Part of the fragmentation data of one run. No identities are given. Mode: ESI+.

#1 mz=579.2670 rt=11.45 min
<moz>579.2607 503.2426 535.2686 504.2476 420.2306 536.2745 551.2666 475.2533 421.2347 505.2263 552.2702 507.2731 462.2439 488.2217 434.2412 477.2252 406.2215 577.3755</moz>
<intensity>999 441 247 145 95 86 59 57 56 49 47 46 45 41 38 38 35 33</intensity>

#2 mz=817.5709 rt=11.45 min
<moz>817.5618 539.2635 413.2632 538.2582 540.2676 427.2836 428.2844 414.2699 541.2751 301.1395</moz>
<intensity>999 790 317 310 294 207 93 88 75 38</intensity>

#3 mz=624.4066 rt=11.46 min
<moz>624.4016 396.1909 398.1862 622.4216 621.4524 201.0816 278.1292 378.1826 397.1941 281.2104 621.2982 360.2163 236.1213 236.0938 322.1567 622.3016 413.2800 522.1765</moz>
<intensity>999 379 247 173 117 76 73 72 66 64 64 63 62 61 59 58 54 50</intensity>

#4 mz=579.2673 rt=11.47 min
<moz>579.2596 503.2442 535.2701 504.2453 536.2728 420.2310 421.2373 551.2621 507.2735 488.2234 475.2464 505.2406 203.1476 478.2369 552.2686 406.2124 449.2705 491.2368</moz>
<intensity>999 737 424 337 244 131 125 103 92 91 81 78 57 53 52 46 44 43</intensity>

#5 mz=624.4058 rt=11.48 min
<moz>624.3989 622.4311 396.1928 398.1856 621.4727 621.5031 360.2123 374.2185 621.2864 151.1070 533.2512 563.2908 339.1833 297.1719 163.1463 278.1424 187.1551 329.3098</moz>
<intensity>999 280 230 198 168 141 125 112 109 94 92 90 84 80 73 73 71 70</intensity>

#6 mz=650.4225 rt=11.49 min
<moz>650.4157 396.1908 398.1897 397.1943 634.4222 312.3261 486.3546 292.1517 648.4142 427.2829 448.2408 647.4968 235.1301 248.1283 246.1474 647.3520 399.1951 476.3429</moz>
<intensity>999 530 222 193 90 74 70 59 56 55 50 48 43 41 39 39 39 38</intensity>

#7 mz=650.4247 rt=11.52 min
<moz>650.4164 396.1924 398.1914 397.1963 312.3236 476.3352 399.1931 647.4253 634.4230 322.1488 448.2967 648.4276 635.4299</moz>
<intensity>999 507 173 115 55 44 39 35 34 32 29 27 24</intensity>

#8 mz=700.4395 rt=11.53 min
<moz>700.4310 396.1908 398.1906 397.1954 486.3570 445.1236 697.5776 300.0691 698.3318 698.5383 253.2252 149.1017 135.1180 194.1123 378.1828 696.4998 285.0061 355.0689</moz>
<intensity>999 490 385 212 103 98 96 94 94 90 85 83 80 79 72 72 67 65</intensity>

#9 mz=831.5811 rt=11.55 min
<moz>427.2813 428.2858 441.2958 413.2658 429.2928 301.1435 447.3260 828.5939</moz>
<intensity>999 306 136 121 81 50 42 42</intensity>

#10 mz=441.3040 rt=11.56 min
<moz>439.2820 399.3228 439.3463 427.3585 400.3176 133.1027 438.3775 148.9195 148.0810 202.0971 339.1940 130.0957 165.0861 187.1153 315.1685 105.0694 439.2336 131.0887</moz>
<intensity>999 896 607 562 540 496 481 474 451 437 437 429 407 400 385 355 355 333</intensity>

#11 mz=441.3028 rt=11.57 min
<moz>441.2996 427.3553 399.3249 439.2832 169.1216 167.0701 400.3272 439.3641 439.3352 425.3443 232.2224 368.1059 171.1174 305.9332 149.1335 165.0871 109.1039 219.1504</moz>
<intensity>999 172 134 112 78 74 74 68 67 63 49 49 48 48 47 47 47 40</intensity>

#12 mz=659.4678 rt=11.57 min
<moz>659.4579 417.2677 274.1433 656.4180 599.4339 353.2028 333.1448 334.1302 547.3317 657.4588 269.1511 577.4518 228.1512 189.0896 325.2102 163.0720 435.2162 292.1585</moz>
<intensity>999 127 119 96 94 91 90 83 79 75 71 67 66 59 57 53 53 52</intensity>

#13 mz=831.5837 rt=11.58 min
<moz>427.2820 428.2834 413.2659 441.3013 429.2919 439.2835 447.3484 301.1383 442.2968 414.2629 315.1554</moz>
<intensity>999 307 229 134 116 106 67 61 61 55 43</intensity>

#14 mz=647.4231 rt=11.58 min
<moz>396.1897 647.4155 645.4875 398.1927 235.1317 397.1944 644.5118 281.1351 587.3875 264.1323 161.0971 475.2611 263.1239 236.1257 224.1474 631.6151 645.3879 345.2043</moz>
<intensity>999 433 265 148 129 109 107 101 87 84 77 74 70 69 66 65 65 61</intensity>

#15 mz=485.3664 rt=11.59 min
<moz>485.3605 483.3439 441.2942 442.3012 213.0718 443.3079 374.2305 318.3185 295.2075 179.1105 150.0602 123.1213 203.0719 483.2682 149.1338 105.0699 189.0870 447.3283</moz>
<intensity>999 129 104 61 38 35 27 27 26 24 23 22 21 21 20 19 17 17</intensity>

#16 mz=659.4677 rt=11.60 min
<moz>659.4612 269.1523 547.3381 333.1462 334.1230 381.2733 657.4710 353.2131 305.1487 600.4407 657.2487 485.3368 657.5856 465.3374 223.1488 418.2531 417.2744 656.3987</moz>
<intensity>999 144 117 106 99 92 74 72 72 70 70 69 67 63 63 59 58 57</intensity>

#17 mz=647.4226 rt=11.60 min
<moz>647.4165 396.1906 235.1347 475.2649 281.1375 587.3969 645.4478 263.1294 217.1189 264.1342 645.5325 645.5811 644.5204 264.2649 576.3749 236.1330 644.4370 253.1462</moz>
<intensity>999 310 228 129 126 123 111 96 84 77 74 68 62 60 58 57 55 54</intensity>

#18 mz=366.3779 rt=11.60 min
<moz>366.3731 308.1290 169.1960 282.2798 114.0932 199.2077 307.1732 309.2170 351.3550 254.2555</moz>
<intensity>999 72 67 66 61 61 57 51 50 48</intensity>

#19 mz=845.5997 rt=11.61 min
<moz>441.2986 427.2831 428.2864 442.2979 843.5356 439.2773 443.3014 445.3242 503.2437 440.2913 842.5845 253.1048</moz>
<intensity>999 949 370 212 168 136 112 63 60 59 53 43</intensity>

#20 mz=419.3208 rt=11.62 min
<moz>149.0239 293.1766 150.0287 167.0338 403.3533 417.3550 401.3353 127.1477 276.1673 97.1014 193.0859 236.9902 275.1628 114.0550 294.1855 417.3186 179.1409 125.1337</moz>
<intensity>999 278 176 170 92 90 87 83 72 63 61 60 60 59 59 50 47 46</intensity>

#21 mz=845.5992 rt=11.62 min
<moz>427.2820 441.2986 442.3011 428.2847 439.2834 565.2315 443.3102 843.5408 315.1591 429.2920 433.3645 503.2433</moz>
<intensity>999 929 236 138 108 86 81 43 43 42 41 41</intensity>

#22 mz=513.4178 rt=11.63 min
<moz>513.4130 511.3625 511.4899 174.1365 165.0261 237.2271 510.3807 149.1341 155.0753 413.2645</moz>
<intensity>999 487 66 53 48 37 35 28 28 27</intensity>

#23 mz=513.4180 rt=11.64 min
<moz>513.4131 511.3614 100.0751 265.1837 295.0195 257.1457 385.7740 413.2299 143.0148 498.4520 475.4360 243.1306 511.2385</moz>
<intensity>999 230 35 34 32 31 31 31 25 25 24 22 21</intensity>

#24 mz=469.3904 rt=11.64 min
<moz>469.3853 427.2833 467.3495 427.3985 428.2843 174.0838 283.2584 307.1244 467.2328 151.1160 466.4247 389.3700 450.3478 173.0926 187.0727 428.3831 449.3533</moz>
<intensity>999 143 57 45 39 35 33 33 32 31 28 28 28 26 25 25 21</intensity>

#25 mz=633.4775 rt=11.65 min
<moz>432.3477 577.4519 631.5750 631.4343 433.3473 159.1168 631.5242 349.2033 423.2903 269.1546 223.1455 441.2953 630.4213 251.1377 172.1321 269.2050 205.1004 265.1448</moz>
<intensity>999 480 480 446 398 338 338 335 310 303 265 250 199 196 193 193 183 183</intensity>

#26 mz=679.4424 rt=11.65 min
<moz>677.4264 677.4963 679.4328 676.4356 279.0846 396.1895 617.4095 217.0809 677.3334 398.1873 397.1907 261.0787 505.2774 195.0989 248.1676 356.1925 280.0899 618.4065</moz>
<intensity>999 759 338 320 202 146 115 74 74 72 69 69 65 62 62 59 53 53</intensity>

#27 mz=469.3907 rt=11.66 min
<moz>469.3858 467.3392 427.2804 428.2787 385.7974 383.4611 139.1470 157.0977 234.1921 429.4013 431.3284 285.1951 189.0989</moz>
<intensity>999 120 56 29 20 20 19 17 17 16 16 15 14</intensity>

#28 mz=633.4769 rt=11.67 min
<moz>633.4691 577.4590 631.4473 432.3451 631.5701 578.4627 223.1472 396.1883 171.1183 630.4263 630.5298 270.1505 172.1436 315.9348 95.0874 131.0855 353.2071 593.4733</moz>
<intensity>999 188 149 140 102 97 83 78 63 62 62 61 60 56 55 55 48 47</intensity>

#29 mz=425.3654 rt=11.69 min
<moz>425.3607 139.1424 423.3539 97.0621 123.1169 189.1295 163.0796 407.3202 423.3202 161.1307 147.1183</moz>
<intensity>999 29 27 27 26 24 24 19 18 18 18</intensity>

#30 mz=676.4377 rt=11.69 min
<moz>676.4389 396.1898 398.1898 674.4625 673.4616 279.0834 618.4053 293.1763 248.1602 239.0957 215.0702 567.3130 216.1395 674.6418 195.1057 397.1938 565.3160 575.5253</moz>
<intensity>999 416 192 190 152 122 103 100 98 96 89 88 84 84 79 78 77 76</intensity>

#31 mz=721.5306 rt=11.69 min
<moz>721.5216 719.4802 116.0715 146.1216 345.3390 305.1798 663.5004 717.6307 718.4398 321.1420 707.6602 380.3184 719.6482 660.4648 664.4959 718.2502 717.4969 548.3224</moz>
<intensity>999 150 95 69 56 51 51 50 49 48 48 43 42 41 41 39 38 35</intensity>

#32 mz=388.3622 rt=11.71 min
<moz>388.3578 105.0698 149.0236 122.0961 167.0326 242.9666 252.1945 131.0685 193.9876 358.2898 150.0267 385.3454 386.2180 386.2670 284.2943 273.1325</moz>
<intensity>999 210 94 93 43 36 35 33 33 33 30 28 26 24 24 23</intensity>

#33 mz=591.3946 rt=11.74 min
<moz>591.3859 589.4432 479.2586 503.2425 265.2536 481.2785 297.2765 504.2473 137.0573 139.0766 550.2891 419.2449 482.2888 213.0733 549.2613 589.5341 211.0625 405.1933</moz>
<intensity>999 962 186 157 80 72 69 69 66 61 59 57 57 54 54 54 50 49</intensity>

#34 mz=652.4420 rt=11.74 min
<moz>652.4350 634.4223 635.4307 476.3395 282.1208 448.3013 636.4221 155.1094 123.0786 649.4581 650.4720 477.3385 529.3760 95.0875 449.2968 416.3109 172.1291 404.2674</moz>
<intensity>999 285 199 152 152 129 129 94 93 92 91 81 78 72 72 71 67 64</intensity>

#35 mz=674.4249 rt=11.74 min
<moz>656.4036 657.4079 672.5466 672.4459 279.0817 239.0921 237.0746 671.5618 193.0873 215.0726 505.2764 233.0798 529.3757 658.4048 289.1427 199.0919 175.0760 611.4711</moz>
<intensity>999 832 775 741 718 638 620 568 557 528 528 522 454 442 408 402 385 385</intensity>

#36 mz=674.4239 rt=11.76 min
<moz>674.4160 656.4048 658.4013 657.4089 672.5418 239.0877 529.3649 396.1940 672.4395 133.0906 671.5027 233.0798 658.4570 602.3611 193.0875 671.4578 279.0924 619.4268</moz>
<intensity>999 122 82 66 52 49 48 47 47 42 38 37 37 34 32 31 30 30</intensity>

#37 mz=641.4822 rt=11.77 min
<moz>641.4773 581.4518 639.5470 173.1003 582.4580 638.4167 639.6582 468.4038 396.1858 624.4426 453.4135 325.3467 573.4066 311.3221 441.2993 205.1260 177.1383 219.1026</moz>
<intensity>999 420 188 139 135 135 111 98 90 89 84 79 79 77 77 76 75 75</intensity>

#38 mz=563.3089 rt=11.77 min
<moz>563.3016 561.2802 561.3970 356.6767 560.3978 535.2656 561.5002 435.2528 507.2745 521.2583 448.2188 391.3327 311.2850 203.1852 548.2783 447.2218 535.8599 536.3016</moz>
<intensity>999 173 147 141 134 133 133 102 102 102 100 96 95 91 87 84 84 84</intensity>

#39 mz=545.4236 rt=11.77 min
<moz>545.4164 441.2972 543.4501 443.3042 264.1406 543.3932 524.4259 205.2000 543.3367 124.0857 442.3008 145.1000</moz>
<intensity>999 100 86 77 68 63 53 51 43 42 38 35</intensity>

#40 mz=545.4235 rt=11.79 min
<moz>545.4200 124.0865 543.4037 543.4579 130.1629 171.0622 142.0571 532.4269 511.4188 251.0969 419.2780 295.2173 123.0922 165.1650 420.2728 264.1342 443.2942</moz>
<intensity>999 141 114 88 81 74 71 70 64 48 41 38 37 37 37 35 33</intensity>

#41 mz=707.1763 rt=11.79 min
<moz>707.1673 472.3635 474.3808 299.0688 705.6326 223.0650 236.1502 429.0981 372.1075 357.0699 456.3609 705.5026 262.2448 705.4674 475.3865 224.0585 703.4973 92.0174</moz>
<intensity>999 354 235 138 138 128 125 120 117 110 101 101 97 97 93 90 89 81</intensity>

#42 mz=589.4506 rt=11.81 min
<moz>589.4443 213.0771 167.0709 587.4147 149.0614 463.3080 177.0884 211.0624 195.0682 587.5330 377.1788 481.2813 482.2693 586.4201 151.0365 395.2857 421.2601 378.1974</moz>
<intensity>999 62 48 42 38 37 32 30 30 28 26 26 25 25 24 24 24 23</intensity>

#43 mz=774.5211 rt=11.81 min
<moz>774.5127 714.4894 250.1143 353.1781 295.1199 249.1077 662.4025 381.3384 602.3542 328.1571 306.1641 441.2890 334.1642 713.4879 603.3826 772.5887 421.2548 238.1307</moz>
<intensity>999 225 187 161 147 135 115 112 111 106 102 102 97 94 85 85 84 83</intensity>

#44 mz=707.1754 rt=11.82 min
<moz>474.3795 472.3587 236.1478 705.4954 475.3874 704.4680 473.3630 705.4297 115.0855 704.6681 707.1655 704.5389 356.0693 373.0984 703.4636 454.3577 704.4213 224.0975</moz>
<intensity>999 869 563 446 423 314 296 226 218 218 218 215 189 184 182 176 176 169</intensity>

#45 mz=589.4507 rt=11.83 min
<moz>589.4451 213.0752 533.3860 481.2776 479.2633 156.0779 587.5191 587.4117 421.2538 139.0734 337.1616 157.1000 399.2754 503.2438 111.0432 214.0778 193.0462 186.0831</moz>
<intensity>999 234 58 54 46 44 41 39 38 35 32 31 31 30 27 27 26 25</intensity>

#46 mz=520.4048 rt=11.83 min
<moz>520.4010 250.1445 251.1483 191.1069 278.1383 107.0838 149.0986 518.4387 175.1065 408.2729 190.1213 192.1119 217.1148 297.1522 163.1082 518.3990 168.1193 296.1456</moz>
<intensity>999 293 114 94 83 82 80 77 74 74 67 65 57 56 55 53 52 50</intensity>

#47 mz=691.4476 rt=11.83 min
<moz>691.4413 251.0929 689.4995 633.3657 205.0848 688.4813 631.4208 632.4189 519.2878 233.0871 520.2988 380.3141 261.1081 689.3840 635.4031 231.1214 307.1545 264.1284</moz>
<intensity>999 299 153 142 133 102 98 77 66 62 62 57 53 53 52 49 48 45</intensity>

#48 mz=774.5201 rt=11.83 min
<moz>774.5104 772.5004 334.1676 714.4948 277.1096 296.1212 306.1691 203.1064 288.1565 346.1570 316.1566 715.4886 295.1176 259.0942 602.3707 600.3584 712.4738 770.6115</moz>
<intensity>999 446 237 169 160 152 152 128 125 123 117 109 103 97 97 96 93 91</intensity>

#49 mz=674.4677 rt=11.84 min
<moz>674.4627 335.2193 391.2806 361.2316 672.5377 421.2861 671.4564 529.3693 294.1251 296.1520 260.8976 331.7499 248.1617 230.1187 172.1322 80.9466 123.0996 155.0716</moz>
<intensity>999 352 308 247 225 153 138 136 127 122 118 118 116 114 109 107 107 107</intensity>

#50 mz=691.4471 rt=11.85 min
<moz>691.4391 251.0908 205.0868 519.2949 233.0787 689.4829 631.4159 252.0963 688.4754 633.3643 325.1657 632.4219 464.3423 579.3072 307.1486 223.0960 189.0894 269.0977</moz>
<intensity>999 394 178 145 114 108 102 97 91 90 71 59 55 49 49 40 40 40</intensity>

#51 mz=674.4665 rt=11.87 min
<moz>674.4584 672.5421 294.1377 248.1299 672.4548 421.2532 253.1433 335.2247 477.3110 672.4970 658.4116 253.1180 248.1590 168.1113 217.1955 295.1291 645.5425 671.4460</moz>
<intensity>999 497 336 281 268 259 254 224 210 210 199 172 169 164 164 164 164 164</intensity>

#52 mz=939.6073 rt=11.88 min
<moz>939.5972 415.1772 935.6490 936.6436 219.1723 528.3033 661.4095 471.2394 527.3026 529.3060 662.4079 732.4166 416.1821 564.2307 750.4374 639.4161 418.1962 583.3643</moz>
<intensity>999 35 34 29 28 27 21 18 17 16 14 14 13 13 12 11 9 9</intensity>

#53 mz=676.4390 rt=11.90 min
<moz>676.4319 658.4240 674.4600 660.4164 659.4200 374.2111 602.3991 604.3898 577.5250 146.1179 204.0636 303.1505 673.5144 335.2268 661.4253 673.4423 593.2744 421.2533</moz>
<intensity>999 346 188 157 127 53 43 43 41 40 40 40 35 33 33 31 31 30</intensity>

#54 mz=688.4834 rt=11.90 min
<moz>251.0909 688.4780 269.1030 205.0856 233.0793 686.4560 631.4164 325.1642 519.2940 270.1084 223.0962 579.3139 252.0934 632.4259 206.0889 187.0755 407.1667 517.3446</moz>
<intensity>999 647 539 380 362 288 223 211 202 178 157 143 129 129 115 108 103 99</intensity>

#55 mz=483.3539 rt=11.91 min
<moz>441.2968 483.3487 442.3016 481.2590 443.3106 220.1610 353.0544 408.3973 167.0361 217.0492 481.3746 481.3246 241.0999</moz>
<intensity>999 342 338 105 84 69 58 55 54 54 53 51 47</intensity>

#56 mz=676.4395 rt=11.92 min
<moz>676.4306 658.4229 659.4258 660.4193 602.3964 674.4597 661.4262 603.3970 294.1334 293.1719 414.3014 662.4297 604.3987 372.2472 421.2554 477.3226</moz>
<intensity>999 469 166 153 74 46 45 26 25 24 23 23 22 21 20 19</intensity>

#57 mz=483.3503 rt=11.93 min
<moz>441.2981 483.3480 442.3000 443.3085 167.0326 481.3976 481.2573 199.0845 294.1767 189.1687 241.1143 437.3416</moz>
<intensity>999 409 211 112 71 71 67 55 52 40 40 40</intensity>

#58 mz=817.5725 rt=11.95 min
<moz>539.2673 817.5638 538.2590 540.2693</moz>
<intensity>999 713 353 256</intensity>

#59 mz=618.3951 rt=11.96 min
<moz>618.3903 366.1629 616.3683 140.1047 615.4380 616.5560 615.3976 600.4862 579.4446 616.4899 277.1038 333.3018 392.3090 128.0626 615.5422 243.1842 539.2591 133.1146</moz>
<intensity>999 247 245 217 172 168 152 139 125 116 111 106 99 96 96 90 89 88</intensity>

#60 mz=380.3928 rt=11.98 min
<moz>380.3899 268.1872 135.1199 247.2433 170.1549 232.0808 167.0894 310.3155 203.1488 197.1318 121.0645 226.2175 111.1193 184.1798 195.1199 197.0722 269.1890</moz>
<intensity>999 118 91 80 53 53 52 51 48 47 40 40 39 38 38 38 38</intensity>

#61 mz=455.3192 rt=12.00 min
<moz>455.3154 175.0178 315.1536 453.1926 329.1679 371.2275 176.0209 453.3050 230.2576 413.2771 330.1794 453.3762 416.3136</moz>
<intensity>999 93 51 33 30 30 29 28 28 20 20 17 17</intensity>

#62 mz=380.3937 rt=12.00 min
<moz>380.3904 111.1157 268.1899 121.0663 171.1214 156.1335 211.1432 378.1739 198.1910 135.1209 170.1576 378.3745 377.3401 248.2481 365.3846</moz>
<intensity>999 136 100 79 59 58 58 55 54 48 45 45 43 41 41</intensity>

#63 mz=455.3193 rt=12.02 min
<moz>455.3148 175.0155 453.2411 415.3247 417.3917 316.1614 206.1603 315.1615 414.2578</moz>
<intensity>999 50 27 15 15 12 12 12 12</intensity>

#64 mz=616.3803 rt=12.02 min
<moz>616.3740 392.3161 238.2152 332.2943 414.2979 613.5417 613.4293 393.3193 415.2988 614.4380 318.2417 155.1070 614.3805 394.3188 206.1019 207.0643 364.3193 416.3254</moz>
<intensity>999 406 237 213 191 154 123 118 100 85 77 64 64 56 53 51 48 47</intensity>

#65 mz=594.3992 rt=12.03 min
<moz>392.3167 393.3233 332.2960 238.2174 594.3991 338.1943 318.2372 123.0825 105.0743 307.2587 304.2965 333.2970 455.3172 218.1299 152.1090 591.3816 592.2886 389.3103</moz>
<intensity>999 409 290 197 175 126 119 91 89 88 81 72 70 66 65 64 61 60</intensity>

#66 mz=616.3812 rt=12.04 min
<moz>616.3745 392.3166 414.2981 332.2957 238.2169 415.3031 393.3243 304.3027 613.5352 318.2435 614.5408 333.2949 318.2787 159.1172 613.4478 613.3373 360.2921 305.3094</moz>
<intensity>999 677 470 373 156 155 140 114 95 92 85 80 77 74 72 62 59 59</intensity>

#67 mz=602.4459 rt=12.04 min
<moz>225.0760 602.4399 433.2564 207.0660 545.3832 161.0604 600.4238 179.0688 321.1303 189.0544 490.3148 411.2743 133.0639 197.0810 226.0775 493.2804 546.3868 299.1490</moz>
<intensity>999 626 420 357 341 239 221 217 172 158 142 127 123 120 107 107 100 96</intensity>

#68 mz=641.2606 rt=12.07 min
<moz>641.2543 581.2330 583.2314 582.2349 545.2560 605.2783 606.2841 584.2333 546.2590 495.1942 494.1856 539.1855 607.2852 459.2187 547.2681 577.2810 609.2218 541.1835</moz>
<intensity>999 544 200 192 90 64 58 57 53 50 41 41 32 30 30 25 25 25</intensity>

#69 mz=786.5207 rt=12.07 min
<moz>786.5121 346.1647 318.1708 674.3880 727.4995 328.1506 726.4976 347.1712 614.3640 300.1605 282.1630 442.2110 728.5063 728.5381 670.4192 199.0734 272.1709 548.3682</moz>
<intensity>999 209 166 153 131 119 115 110 110 103 76 72 71 71 69 68 64 61</intensity>

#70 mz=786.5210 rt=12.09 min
<moz>786.5110 726.4888 346.1666 300.1571 318.1705 614.3689 727.4960 282.1506 347.1693 728.5144 364.1743 328.1529 674.3821 254.1542 554.3423 319.1755 272.1635 301.1619</moz>
<intensity>999 216 183 112 105 99 83 59 58 49 48 47 47 36 36 34 32 31</intensity>

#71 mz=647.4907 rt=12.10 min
<moz>396.1898 647.4833 644.2533 645.4864 584.2346 645.2626 644.4465 644.3956 644.5397 643.2403 159.1217 645.5455 644.4872 322.1512 645.5809 578.2906 360.2198 262.2427</moz>
<intensity>999 611 449 196 162 149 130 106 94 86 83 75 73 70 67 66 64 62</intensity>

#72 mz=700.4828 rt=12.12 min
<moz>700.4756 320.1493 256.1353 640.4533 528.3312 302.1439 641.4559 274.1426 589.3517 321.1537 588.3524 346.1639 292.1660 417.2101 317.1721 246.1497 376.2127 697.4686</moz>
<intensity>999 341 260 183 143 142 137 136 128 119 108 84 79 75 73 65 59 59</intensity>

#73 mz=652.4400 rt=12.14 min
<moz>652.4334 396.1930 398.1896 397.1949 399.1940</moz>
<intensity>999 692 233 130 31</intensity>

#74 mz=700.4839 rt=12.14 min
<moz>700.4769 320.1505 528.3322 640.4561 588.3398 274.1422 641.4600 256.1333 302.1380 284.1287 321.1507 292.1528 416.2100 228.1372 417.2058 698.5902 529.3316 261.1060</moz>
<intensity>999 208 141 128 114 93 87 83 82 57 54 53 53 51 37 36 36 33</intensity>

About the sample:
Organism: Cyanobacteria
Mass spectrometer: maXis
Preparation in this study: Crude extracts of field-collected cyanobacteria analysed by LC-MS/MS on a Bruker maXis instrument.
Sample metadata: method: maXis LC-MS/MS; material: field-collected marine cyanobacteria crude extract
Project: Marine Cyanobacteria of Panamanian and Red Sea Origin
Keywords: cyanobacteria
MassIVE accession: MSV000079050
